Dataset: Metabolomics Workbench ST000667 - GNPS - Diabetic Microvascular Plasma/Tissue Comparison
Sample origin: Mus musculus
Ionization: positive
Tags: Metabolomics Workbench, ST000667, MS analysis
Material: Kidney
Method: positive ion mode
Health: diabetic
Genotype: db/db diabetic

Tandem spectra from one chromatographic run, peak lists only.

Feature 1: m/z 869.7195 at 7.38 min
{"mzs": [811.667, 184.074, 869.719],
 "intensities": [100, 18, 13]}

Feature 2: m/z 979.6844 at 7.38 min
{"mzs": [785.651, 979.678, 184.074, 785.581],
 "intensities": [100, 24, 13, 2]}

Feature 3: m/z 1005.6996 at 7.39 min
{"mzs": [811.665, 1005.697, 184.073],
 "intensities": [100, 22, 12]}

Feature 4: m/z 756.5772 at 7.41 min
{"mzs": [756.574, 738.623, 615.562, 576.571, 264.269, 558.562, 614.560, 594.577, 613.556, 282.281, 560.581, 252.269],
 "intensities": [100, 96, 46, 41, 32, 14, 7, 7, 4, 4, 3, 2]}

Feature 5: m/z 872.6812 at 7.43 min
{"mzs": [814.631, 872.682, 184.073],
 "intensities": [100, 19, 10]}

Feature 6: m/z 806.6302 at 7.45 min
{"mzs": [184.073, 748.618, 185.076, 804.084],
 "intensities": [100, 64, 14, 3]}

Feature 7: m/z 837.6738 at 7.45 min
{"mzs": [837.671, 184.073, 778.539, 654.550, 652.535, 778.587, 777.532, 654.640, 195.035, 779.616, 371.117, 651.537, 146.982, 632.580, 777.592, 631.564, 654.602, 779.575],
 "intensities": [100, 22, 14, 12, 8, 4, 3, 3, 2, 2, 2, 2, 2, 1, 1, 1, 1, 1]}

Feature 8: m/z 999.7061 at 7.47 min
{"mzs": [805.676, 999.702, 184.073, 804.641],
 "intensities": [100, 32, 12, 2]}

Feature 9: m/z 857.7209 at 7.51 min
{"mzs": [663.495, 799.668, 184.073, 798.601, 217.020, 674.608],
 "intensities": [100, 86, 18, 5, 3, 3]}

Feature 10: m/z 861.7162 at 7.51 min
{"mzs": [803.640, 184.074, 802.633],
 "intensities": [100, 11, 5]}

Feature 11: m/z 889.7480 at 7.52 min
{"mzs": [831.691, 184.074, 889.759, 830.577, 706.580],
 "intensities": [100, 19, 13, 6, 3]}

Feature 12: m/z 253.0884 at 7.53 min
{"mzs": [195.036, 116.968, 59.063, 253.091, 134.980, 114.952, 152.987, 88.936],
 "intensities": [100, 67, 39, 14, 7, 4, 3, 2]}

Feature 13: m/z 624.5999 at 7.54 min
{"mzs": [624.605, 59.064, 239.241, 339.288, 589.509],
 "intensities": [100, 19, 6, 3, 2]}

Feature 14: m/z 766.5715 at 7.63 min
{"mzs": [766.567, 625.522, 361.274, 406.309, 625.489, 611.533, 184.079, 269.229, 480.337, 651.526, 651.543, 341.306, 264.277, 133.104, 145.099, 308.326, 203.178],
 "intensities": [100, 32, 18, 13, 7, 5, 4, 4, 4, 4, 2, 2, 1, 1, 1, 1, 1]}

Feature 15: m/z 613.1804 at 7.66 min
{"mzs": [613.182, 357.070, 356.072, 358.066, 577.511, 355.066, 338.279, 221.083, 580.112, 287.011, 223.084, 269.000, 403.982, 281.047, 282.054, 313.273, 314.271, 402.981],
 "intensities": [100, 19, 15, 15, 8, 5, 4, 3, 3, 3, 3, 3, 3, 3, 2, 2, 2, 2]}

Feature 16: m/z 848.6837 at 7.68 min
{"mzs": [790.630, 184.073, 707.594, 789.669],
 "intensities": [100, 14, 13, 5]}

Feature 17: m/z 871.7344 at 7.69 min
{"mzs": [813.681, 184.073, 871.734],
 "intensities": [100, 18, 11]}

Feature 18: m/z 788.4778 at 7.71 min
{"mzs": [184.074, 185.076, 125.000, 770.658],
 "intensities": [100, 11, 3, 3]}

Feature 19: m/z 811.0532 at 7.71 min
{"mzs": [751.576, 627.583, 626.583, 750.576, 605.603, 808.020],
 "intensities": [100, 60, 12, 12, 2, 2]}

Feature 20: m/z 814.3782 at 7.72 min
{"mzs": [184.073, 125.000, 795.669, 185.076],
 "intensities": [100, 4, 3, 3]}

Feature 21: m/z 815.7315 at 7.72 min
{"mzs": [184.073, 185.076, 186.077, 797.676, 813.064, 125.000],
 "intensities": [100, 32, 12, 8, 4, 3]}

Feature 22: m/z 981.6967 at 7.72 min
{"mzs": [787.667, 981.691, 184.073],
 "intensities": [100, 19, 14]}

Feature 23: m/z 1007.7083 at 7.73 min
{"mzs": [813.682, 1007.707, 184.074],
 "intensities": [100, 24, 13]}

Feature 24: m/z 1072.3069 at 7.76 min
{"mzs": [1072.306, 355.070, 371.101, 1037.265, 445.120, 429.088, 503.107, 341.018, 281.051, 519.140, 577.125, 297.082, 266.999, 1021.239, 359.028, 299.063, 415.037, 221.084],
 "intensities": [100, 18, 18, 13, 12, 12, 6, 4, 4, 2, 2, 1, 1, 1, 1, 1, 1, 1]}

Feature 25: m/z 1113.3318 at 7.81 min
{"mzs": [1113.330, 813.672, 184.075, 795.682, 776.604, 795.669, 612.595, 124.998, 59.062],
 "intensities": [100, 33, 22, 11, 9, 5, 3, 2, 2]}

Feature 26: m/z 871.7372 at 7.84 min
{"mzs": [813.681, 184.074, 871.733],
 "intensities": [100, 18, 12]}

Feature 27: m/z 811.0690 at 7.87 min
{"mzs": [792.671, 630.617, 751.581, 184.072, 264.269, 630.582, 752.590, 627.591, 669.582, 614.621, 792.634, 648.626, 612.613, 648.647, 262.242, 627.565, 612.586, 262.259],
 "intensities": [100, 54, 38, 28, 24, 16, 16, 15, 11, 10, 8, 8, 6, 6, 6, 5, 5, 5]}

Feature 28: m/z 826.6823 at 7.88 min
{"mzs": [808.662, 815.691, 814.686, 184.073, 813.682, 816.695, 646.610, 778.596, 777.595, 628.602, 817.694, 779.600, 768.575, 776.585, 685.593, 654.606, 821.658, 630.614],
 "intensities": [100, 78, 71, 65, 59, 46, 39, 27, 25, 25, 23, 16, 15, 15, 15, 12, 11, 11]}

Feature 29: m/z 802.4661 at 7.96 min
{"mzs": [184.073, 185.076, 124.999, 784.658],
 "intensities": [100, 8, 3, 3]}

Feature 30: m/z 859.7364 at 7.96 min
{"mzs": [801.681, 184.074, 859.733],
 "intensities": [100, 19, 15]}

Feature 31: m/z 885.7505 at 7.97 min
{"mzs": [827.697, 825.675, 184.073, 766.599, 59.064, 691.515, 824.684, 824.653, 642.608, 882.806, 649.499],
 "intensities": [100, 40, 17, 12, 9, 4, 4, 3, 2, 2, 2]}

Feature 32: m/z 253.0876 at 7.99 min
{"mzs": [195.037, 116.969, 59.063, 253.088, 134.980, 114.953, 88.937, 152.991],
 "intensities": [100, 80, 41, 10, 5, 4, 4, 3]}

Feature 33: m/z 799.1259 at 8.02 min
{"mzs": [411.045, 217.018, 605.073, 618.606, 739.576, 620.610, 617.605, 264.275, 593.591, 266.273, 635.584, 265.274, 799.134, 467.370, 739.541, 636.620, 184.079, 252.264],
 "intensities": [100, 58, 40, 36, 24, 15, 12, 12, 12, 9, 8, 7, 5, 5, 5, 5, 4, 4]}

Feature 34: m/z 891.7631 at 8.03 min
{"mzs": [833.709, 891.764, 184.073, 832.581, 613.555],
 "intensities": [100, 24, 17, 4, 2]}

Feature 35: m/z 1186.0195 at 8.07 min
{"mzs": [617.509, 1186.016, 591.497, 682.669],
 "intensities": [100, 41, 40, 3]}

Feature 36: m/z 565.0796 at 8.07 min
{"mzs": [371.056, 195.034, 329.011, 353.046, 310.994, 268.949, 116.969, 547.546, 295.008],
 "intensities": [100, 30, 14, 5, 5, 4, 4, 4, 3]}

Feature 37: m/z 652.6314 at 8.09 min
{"mzs": [652.624, 339.289, 379.284, 59.062, 617.550, 603.538, 355.287, 616.595, 635.592, 617.620, 634.629, 264.271, 381.297, 407.331, 589.599, 576.564, 263.235, 379.309],
 "intensities": [100, 23, 20, 20, 18, 18, 15, 12, 10, 9, 9, 8, 7, 5, 5, 5, 4, 4]}

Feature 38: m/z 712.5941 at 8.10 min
{"mzs": [712.590, 367.320, 677.545, 695.554, 311.236, 385.273, 467.371, 695.574, 537.482, 293.226, 439.336, 551.502, 453.366, 223.148, 269.224, 145.103, 425.333, 129.072],
 "intensities": [100, 92, 32, 16, 14, 11, 6, 6, 5, 5, 5, 4, 4, 3, 3, 3, 3, 3]}

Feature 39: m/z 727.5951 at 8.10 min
{"mzs": [727.591, 59.062, 645.534, 665.512, 195.039, 586.521, 454.395, 725.301, 685.453, 667.485, 667.540, 594.541, 453.356, 253.084, 253.097, 197.077, 669.514, 645.563],
 "intensities": [100, 21, 12, 5, 5, 4, 3, 3, 3, 3, 3, 3, 3, 2, 2, 2, 1, 1]}

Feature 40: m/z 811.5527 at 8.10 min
{"mzs": [793.671, 631.619, 617.510, 262.252, 613.614, 217.017, 792.665, 263.256, 670.620, 630.616, 184.074, 626.523, 280.267, 649.626, 612.607, 615.622],
 "intensities": [100, 36, 29, 16, 16, 13, 9, 8, 7, 6, 6, 4, 3, 3, 3, 2]}

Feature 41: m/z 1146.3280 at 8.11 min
{"mzs": [1146.318, 371.101, 355.069, 1111.284, 429.088, 445.119, 503.106, 341.017, 281.051, 519.136, 577.123, 1095.258, 415.034, 299.061, 266.998, 221.084, 359.028, 297.082],
 "intensities": [100, 24, 23, 22, 21, 18, 8, 6, 5, 4, 2, 2, 2, 2, 2, 2, 2, 2]}

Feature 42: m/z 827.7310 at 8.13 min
{"mzs": [184.074, 816.701, 815.702, 817.709, 809.700, 778.607, 779.625, 779.600, 686.609, 780.610, 654.615, 792.677, 768.623, 655.617, 124.997],
 "intensities": [100, 24, 17, 11, 5, 3, 3, 3, 3, 3, 3, 3, 2, 2, 2]}

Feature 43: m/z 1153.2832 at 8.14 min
{"mzs": [1153.282, 1118.294, 815.693, 434.082, 842.648, 359.076, 371.102, 842.674, 446.142, 431.092, 269.005, 377.100, 374.098, 373.093, 343.014, 448.120, 374.893, 357.059],
 "intensities": [100, 15, 10, 9, 9, 7, 5, 4, 4, 4, 3, 3, 3, 3, 3, 2, 2, 2]}

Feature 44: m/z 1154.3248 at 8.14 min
{"mzs": [816.723, 434.086, 359.064, 355.080, 837.706, 815.702, 843.154],
 "intensities": [100, 32, 29, 29, 23, 17, 11]}

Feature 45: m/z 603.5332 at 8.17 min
{"mzs": [603.537, 262.253, 263.255, 251.256, 585.587, 319.255, 121.100, 280.261, 250.253, 265.248, 135.119, 81.070, 123.118, 188.987, 109.104],
 "intensities": [100, 14, 13, 4, 4, 3, 3, 3, 2, 1, 1, 1, 1, 1, 1]}

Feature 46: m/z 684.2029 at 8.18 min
{"mzs": [684.200, 429.086, 341.015, 355.069, 281.048, 221.083, 267.002, 359.026, 400.989, 147.067, 295.098, 207.032, 223.064, 225.042, 359.041, 651.139, 681.999, 324.987],
 "intensities": [100, 30, 18, 15, 5, 5, 3, 3, 3, 2, 2, 1, 1, 1, 1, 1, 1, 1]}

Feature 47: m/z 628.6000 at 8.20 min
{"mzs": [628.598, 262.253, 610.598, 280.264, 598.611, 264.274, 371.116, 250.267],
 "intensities": [100, 43, 13, 8, 7, 5, 3, 2]}

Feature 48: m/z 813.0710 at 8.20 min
{"mzs": [627.533, 632.622, 650.641, 184.069, 264.266, 341.303],
 "intensities": [100, 69, 60, 51, 13, 10]}

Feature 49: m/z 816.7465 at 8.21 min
{"mzs": [184.073, 185.076, 798.690, 814.084, 125.000, 184.961, 86.098],
 "intensities": [100, 36, 22, 14, 7, 4, 3]}

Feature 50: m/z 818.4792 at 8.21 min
{"mzs": [184.073, 185.076, 186.077, 816.711, 125.000, 799.700],
 "intensities": [100, 33, 14, 9, 5, 4]}

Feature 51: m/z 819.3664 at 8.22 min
{"mzs": [184.073, 185.076, 186.078, 815.697, 816.697, 800.688, 763.631, 125.000, 187.080, 762.628, 638.648],
 "intensities": [100, 37, 23, 8, 8, 4, 4, 4, 2, 2, 2]}

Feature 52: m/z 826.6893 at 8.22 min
{"mzs": [815.698, 778.607, 184.074, 654.614, 826.683, 816.700],
 "intensities": [100, 28, 22, 14, 13, 2]}

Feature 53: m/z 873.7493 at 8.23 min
{"mzs": [815.697, 184.074, 873.751],
 "intensities": [100, 18, 12]}

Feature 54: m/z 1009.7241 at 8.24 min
{"mzs": [815.698, 1009.726, 184.073],
 "intensities": [100, 18, 12]}

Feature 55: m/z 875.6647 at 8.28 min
{"mzs": [817.704, 816.701, 184.073, 875.668, 185.076, 690.643, 845.667],
 "intensities": [100, 15, 14, 8, 3, 3, 2]}

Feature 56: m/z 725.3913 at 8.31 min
{"mzs": [725.397, 351.359, 708.389, 59.062, 333.347, 217.021, 621.029, 95.087],
 "intensities": [100, 8, 7, 4, 2, 1, 1, 1]}

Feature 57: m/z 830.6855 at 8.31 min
{"mzs": [830.689, 184.073, 197.082, 812.684, 668.645, 650.645, 813.629, 632.622, 649.649, 198.082, 795.628, 264.265, 185.074, 795.601, 661.603, 647.487, 689.620, 763.606],
 "intensities": [100, 12, 12, 11, 8, 5, 5, 3, 2, 2, 2, 1, 1, 1, 1, 1, 1, 1]}

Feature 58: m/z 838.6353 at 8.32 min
{"mzs": [779.606, 655.615, 778.607, 697.611, 654.614, 780.621, 653.543],
 "intensities": [100, 48, 16, 16, 11, 6, 4]}

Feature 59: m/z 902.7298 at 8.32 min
{"mzs": [844.674, 184.073, 839.704, 844.748, 842.717],
 "intensities": [100, 11, 4, 3, 3]}

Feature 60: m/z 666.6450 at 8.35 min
{"mzs": [631.555, 648.627, 551.502, 342.308, 649.554, 649.578, 364.292, 343.310, 630.619, 365.294, 631.593, 341.301, 369.297, 363.286, 393.309, 264.264, 282.277, 575.512],
 "intensities": [100, 81, 44, 41, 37, 28, 27, 22, 17, 17, 16, 14, 12, 12, 10, 10, 10, 10]}

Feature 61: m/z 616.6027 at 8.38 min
{"mzs": [616.600, 262.252, 581.540, 598.583, 342.308, 314.278, 315.281, 313.275, 343.310, 250.252, 280.262, 341.307, 580.532, 599.434, 354.376, 579.528, 586.583, 599.548],
 "intensities": [100, 40, 37, 12, 10, 8, 8, 8, 8, 4, 4, 4, 4, 3, 2, 2, 2, 2]}

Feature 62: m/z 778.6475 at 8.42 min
{"mzs": [778.653, 479.372, 743.608, 603.529, 473.326, 491.332, 629.534, 718.497, 718.456, 637.517, 481.406, 430.386, 761.618, 603.575, 491.384, 406.227, 225.063, 387.273],
 "intensities": [100, 30, 22, 20, 9, 4, 4, 3, 3, 3, 2, 2, 2, 2, 2, 2, 2, 2]}

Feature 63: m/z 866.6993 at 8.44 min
{"mzs": [866.698, 808.601, 808.541, 807.642, 672.625, 784.580, 806.512, 806.486, 806.604, 681.568, 184.074, 672.557, 807.563, 745.588, 863.866, 851.697, 820.504, 683.587],
 "intensities": [100, 14, 3, 3, 3, 2, 2, 2, 2, 2, 2, 1, 1, 1, 1, 1, 1, 1]}

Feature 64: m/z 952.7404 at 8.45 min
{"mzs": [894.690, 184.075, 758.574, 892.611, 892.465, 758.622],
 "intensities": [100, 8, 4, 4, 3, 2]}

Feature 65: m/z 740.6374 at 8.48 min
{"mzs": [740.631, 467.373, 599.500, 551.502, 395.352, 623.491, 723.560, 705.581, 495.397, 666.644, 579.517, 313.270, 625.503, 453.360, 680.523, 565.505, 385.273, 439.331],
 "intensities": [100, 68, 36, 19, 11, 9, 7, 7, 6, 6, 5, 5, 5, 5, 4, 3, 3, 3]}

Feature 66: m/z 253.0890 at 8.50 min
{"mzs": [195.036, 116.969, 59.063, 253.091, 134.979, 114.954, 88.937, 152.988],
 "intensities": [100, 91, 46, 11, 8, 4, 4, 3]}

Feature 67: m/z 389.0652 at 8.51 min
{"mzs": [195.036, 116.968, 371.054, 389.064, 134.978, 329.005],
 "intensities": [100, 32, 20, 10, 3, 3]}

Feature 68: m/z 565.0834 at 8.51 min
{"mzs": [371.054, 195.035, 329.008, 565.082, 310.997, 203.082, 268.958, 353.042],
 "intensities": [100, 26, 17, 11, 5, 4, 2, 2]}

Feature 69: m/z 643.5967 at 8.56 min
{"mzs": [608.559, 643.587, 341.301, 608.593, 369.306, 343.304, 340.294, 342.306, 626.550, 608.524, 583.525, 607.561, 264.264, 370.323, 339.288, 323.276, 314.263, 583.559],
 "intensities": [100, 39, 20, 13, 11, 11, 11, 10, 10, 10, 9, 7, 6, 6, 5, 5, 5, 5]}

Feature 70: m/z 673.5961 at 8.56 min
{"mzs": [656.562, 638.553, 312.237, 311.235, 385.269, 293.227, 387.298, 386.273, 388.287, 294.223, 388.312, 215.173, 120.087, 671.445, 636.629, 330.249, 533.453, 256.173],
 "intensities": [100, 60, 34, 34, 27, 21, 19, 19, 16, 12, 8, 7, 7, 7, 6, 6, 6, 5]}

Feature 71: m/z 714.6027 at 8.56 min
{"mzs": [714.607, 369.338, 679.559, 697.582, 415.279, 311.238, 59.064, 385.284, 575.506, 697.552, 293.228, 441.326, 441.292, 599.493, 203.185, 575.541, 443.336, 443.312],
 "intensities": [100, 66, 40, 22, 18, 14, 10, 10, 10, 9, 9, 8, 5, 5, 4, 4, 4, 3]}

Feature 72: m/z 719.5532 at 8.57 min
{"mzs": [719.560, 655.606, 604.542, 702.510, 604.527, 240.250, 123.117, 415.275, 59.063],
 "intensities": [100, 4, 3, 3, 1, 1, 1, 1, 1]}

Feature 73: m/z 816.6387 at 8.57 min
{"mzs": [195.035, 184.072, 675.627, 654.667, 185.073, 675.655, 653.669, 116.967, 635.648, 758.556, 799.609, 756.550, 671.601, 636.663, 264.261, 152.989, 517.387, 798.706],
 "intensities": [100, 57, 27, 11, 8, 6, 6, 5, 5, 5, 3, 3, 3, 3, 3, 3, 3, 2]}

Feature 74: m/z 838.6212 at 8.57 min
{"mzs": [644.591, 838.621, 779.612, 653.552, 655.620, 217.017, 820.701, 820.677, 658.674],
 "intensities": [100, 40, 15, 11, 10, 9, 6, 2, 2]}
